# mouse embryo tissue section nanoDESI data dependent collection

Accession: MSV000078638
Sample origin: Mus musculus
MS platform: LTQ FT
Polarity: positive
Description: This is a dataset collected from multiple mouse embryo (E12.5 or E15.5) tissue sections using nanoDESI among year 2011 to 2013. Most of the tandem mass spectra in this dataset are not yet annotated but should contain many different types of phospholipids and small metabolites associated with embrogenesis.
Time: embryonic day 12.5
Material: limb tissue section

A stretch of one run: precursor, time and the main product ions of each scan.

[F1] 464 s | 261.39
mz_array = [96.972,124.980,135.050,135.991,149.064,150.064,164.054,193.039,201.167,202.072,203.061,203.981,205.085,215.237,218.140,224.055,225.026,226.167,229.138,242.252,243.064,244.138]
intensity_array = [0.126,0.181,1.000,0.145,0.096,0.422,0.101,0.598,0.286,0.113,0.864,0.149,0.114,0.092,0.125,0.206,0.219,0.114,0.238,0.155,0.400,0.193]

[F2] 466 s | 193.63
mz_array = [91.037,105.053,113.033,117.060,119.123,123.062,124.891,133.140,134.963,136.009,137.063,147.063,150.955,161.040,175.098,176.098,177.009]
intensity_array = [0.039,0.060,0.040,0.086,0.023,0.035,0.252,0.084,1.000,0.122,0.046,0.024,0.028,0.055,0.458,0.187,0.087]

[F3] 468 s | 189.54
mz_array = [84.081,86.103,99.110,101.064,112.917,115.039,117.991,121.097,126.084,127.012,130.085,143.123,144.098,145.083,146.157,147.172,154.129,155.032,157.044,171.156,172.121,173.111]
intensity_array = [0.044,0.046,0.039,0.056,0.079,0.193,0.058,0.067,0.069,0.077,0.275,0.116,1.000,0.229,0.071,0.078,0.059,0.070,0.158,0.458,0.952,0.261]

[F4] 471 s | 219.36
mz_array = [82.943,89.090,107.046,127.025,133.031,141.128,145.062,147.129,149.051,151.073,158.855,163.212,173.019,175.095,180.896,182.997,187.080,191.033,200.186,201.221,202.053,203.250]
intensity_array = [0.120,0.094,0.041,0.065,0.052,0.057,0.331,0.045,0.080,1.000,0.167,0.096,0.188,0.040,0.066,0.039,0.046,0.099,0.037,0.224,0.040,0.059]

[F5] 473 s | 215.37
mz_array = [84.068,89.863,96.996,99.022,109.108,115.991,127.133,136.017,139.092,141.176,155.064,156.143,157.139,158.050,169.141,173.172,179.176,182.118,183.083,197.062,198.250,199.174]
intensity_array = [0.279,0.116,0.450,0.212,0.080,0.078,1.000,0.640,0.074,0.522,0.207,0.070,0.431,0.080,0.157,0.127,0.091,0.099,0.406,0.527,0.337,0.137]

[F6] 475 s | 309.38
mz_array = [110.977,135.108,159.055,167.001,169.996,190.973,193.054,196.992,219.088,221.152,240.840,249.211,251.042,262.946,265.275,270.934,273.110,277.147,278.178,290.364,291.271,292.325]
intensity_array = [0.310,0.237,0.180,0.449,0.191,0.377,0.282,0.282,0.187,0.737,0.861,0.240,1.000,0.229,0.191,0.186,0.208,0.988,0.334,0.212,0.718,0.313]

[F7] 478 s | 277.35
mz_array = [112.922,150.961,157.046,158.982,164.965,165.897,202.991,208.919,210.164,217.206,219.099,230.802,238.816,240.887,245.186,259.094,259.981]
intensity_array = [0.041,0.225,0.072,0.026,0.027,0.037,1.000,0.103,0.033,0.038,0.129,0.426,0.025,0.055,0.064,0.058,0.030]

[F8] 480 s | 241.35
mz_array = [112.055,113.027,114.961,135.123,142.991,151.019,153.166,155.099,165.184,167.108,173.010,178.197,181.116,194.999,196.053,197.125,198.154,205.248,209.143,210.150,223.064,224.193]
intensity_array = [0.203,0.242,0.160,0.107,0.099,0.086,0.274,0.148,0.111,0.071,0.243,0.071,0.499,0.143,0.118,0.364,0.066,0.187,0.710,0.174,1.000,0.414]

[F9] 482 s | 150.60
mz_array = [74.084,81.013,82.889,89.055,89.993,90.969,92.993,104.065,107.077,109.034,119.960,123.114,130.114,131.978,133.097,134.071]
intensity_array = [0.020,0.023,0.102,0.095,0.028,0.054,0.072,0.228,0.520,0.212,0.119,0.117,0.025,0.145,1.000,0.066]

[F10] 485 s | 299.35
mz_array = [135.081,136.096,163.100,163.984,165.068,180.998,211.036,212.084,225.126,231.071,232.058,239.235,240.933,253.096,254.032,255.099,262.949,267.150,271.141,272.253,281.123,282.160]
intensity_array = [0.410,0.160,0.093,0.135,0.102,0.238,1.000,0.103,0.487,0.173,0.109,0.116,0.081,0.175,0.082,0.170,0.082,0.164,0.961,0.199,0.164,0.091]

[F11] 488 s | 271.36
mz_array = [111.032,112.967,127.039,135.040,135.932,141.035,143.081,180.961,185.989,197.172,202.980,203.920,211.098,213.030,214.078,225.185,227.164,235.022,239.048,240.132,253.135,254.174]
intensity_array = [0.328,0.069,0.121,0.752,0.068,0.211,0.074,0.333,0.079,0.050,1.000,0.145,0.121,0.129,0.479,0.365,0.073,0.059,0.076,0.055,0.218,0.079]

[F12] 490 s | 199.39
mz_array = [69.082,80.957,82.889,97.111,110.990,113.014,116.077,123.163,125.071,130.882,139.065,140.017,141.017,143.028,153.027,153.968,154.977,156.008,167.066,168.087,181.069,182.084]
intensity_array = [0.090,0.132,0.043,0.081,1.000,0.053,0.034,0.043,0.056,0.203,0.082,0.035,0.103,0.050,0.126,0.043,0.159,0.041,0.540,0.030,0.780,0.051]
